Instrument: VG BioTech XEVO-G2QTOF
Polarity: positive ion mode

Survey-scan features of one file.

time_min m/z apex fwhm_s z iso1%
0.13 141.961 9.5e1 2 - -
0.31 97.969 5.1e1 3 - -
0.42 97.968 9.6e1 2 - -
0.63 97.968 4.3e1 6 - -
0.95 142.122 1.3e3 3 - -
1.00 179.049 3.5e2 2 - -
1.49 111.008 9.3e1 6 - -
1.82 121.067 1.8e2 2 - -
2.15 163.037 2.2e2 4 - -
2.20 117.032 5.5e1 3 - -
2.25 120.080 1.0e3 2 - -
2.26 103.051 1.1e2 2 - -
2.52 163.033 2.5e1 3 - -
2.67 163.038 1.3e3 4 - -
2.67 164.035 8.7e1 4 - -
2.69 710.201 1.5e2 2 - -
2.69 517.141 9.4e1 4 - -
2.72 499.133 7.4e1 1 - -
2.88 447.113 5.2e2 7 - -
2.89 517.136 6.4e1 5 - -
2.89 518.131 3.5e1 2 - -
2.90 710.193 9.8e1 6 - -
3.07 145.028 1.1e3 4 1 9
3.07 135.043 6.7e2 5 - -
3.07 89.038 1.2e2 4 - -
3.08 163.038 9.6e3 5 1 13
3.08 355.102 4.6e2 3 1 23
3.08 107.048 1.5e2 2 - -
3.10 117.034 4.7e2 5 - -
3.16 145.025 8.3e1 4 - -
3.16 355.112 7.4e1 5 - -
3.40 163.038 1.2e3 5 - -
3.43 145.028 2.0e2 2 - -
3.43 135.039 8.2e1 2 - -
3.56 145.026 6.1e1 3 - -
3.57 163.043 1.3e2 2 - -
3.59 89.040 4.0e1 3 - -
3.66 933.267 9.2e1 4 - -
3.69 934.230 6.1e1 5 - -
3.70 932.254 2.5e2 6 - -
3.70 935.252 5.8e1 2 - -
3.77 91.053 1.1e2 2 - -
3.78 147.044 7.2e2 2 - -
3.79 119.052 2.2e2 2 - -
3.79 119.047 1.2e2 3 - -
4.08 303.050 4.9e3 2 1 20
4.10 257.035 6.3e1 2 - -
4.11 137.022 1.4e2 1 - -
4.30 609.161 2.7e2 2 - -
5.28 511.199 6.2e1 6 - -
5.32 451.163 4.0e1 3 - -
5.32 591.159 7.0e2 2 - -
5.32 592.151 2.1e2 3 - -
5.32 493.191 2.0e2 5 - -
5.34 451.183 7.8e1 3 - -
5.34 593.167 7.4e1 3 - -
5.52 499.188 1.5e2 3 - -
5.52 625.158 2.0e2 5 1 56
5.57 510.184 3.9e1 4 - -
5.86 465.186 9.8e1 7 - -
5.88 483.203 1.2e3 7 - -
5.88 437.201 3.7e1 3 - -
5.89 465.197 5.1e1 4 - -
5.91 484.187 1.2e2 5 - -
6.60 528.197 1.7e2 3 - -
6.61 492.174 6.6e1 3 - -
6.61 510.188 1.1e2 4 - -
6.62 171.083 6.9e1 2 - -
6.63 493.190 7.8e1 4 - -
10.89 283.261 2.5e2 3 - -
11.39 149.929 1.6e2 5 - -
11.57 106.905 6.6e1 12 - -
11.59 149.931 2.4e2 8 - -
11.65 147.931 1.8e2 10 - -
11.83 147.930 2.2e2 8 - -
11.85 124.114 1.0e2 4 - -
12.53 147.930 1.8e2 7 - -
12.65 147.932 1.5e2 4 - -
12.67 149.930 1.9e2 5 - -
12.69 108.904 1.0e2 6 - -
13.02 141.958 4.1e1 5 - -
13.32 97.968 1.6e2 10 - -
13.32 141.956 6.0e1 6 - -
13.45 141.959 1.0e2 5 - -
13.50 97.974 7.2e1 4 - -
13.52 97.967 1.3e2 6 - -
13.58 97.970 1.3e2 1 - -
13.81 97.968 1.9e2 7 - -
13.89 97.973 4.1e1 2 - -
13.90 100.931 8.3e1 2 - -
13.91 141.955 1.5e2 3 - -
14.02 97.969 1.5e2 3 - -
14.03 141.958 1.5e2 2 - -
14.09 141.963 5.1e1 2 - -
14.18 97.968 1.1e2 6 - -
14.19 141.958 1.1e2 4 - -
14.30 97.969 1.0e2 3 - -
14.37 141.959 4.4e1 8 - -
14.38 100.932 4.1e1 3 - -
14.38 141.955 6.8e1 2 - -
14.47 97.965 7.4e1 5 - -
14.52 97.968 1.2e2 5 - -
14.56 141.962 4.5e1 7 - -
14.71 141.960 5.4e1 5 - -
14.79 97.967 1.4e2 1 - -
14.83 141.965 7.0e1 2 - -
14.84 97.971 3.9e1 2 - -
14.86 97.968 1.2e2 6 - -
14.87 141.955 6.5e1 2 - -
14.95 141.960 7.3e1 3 - -
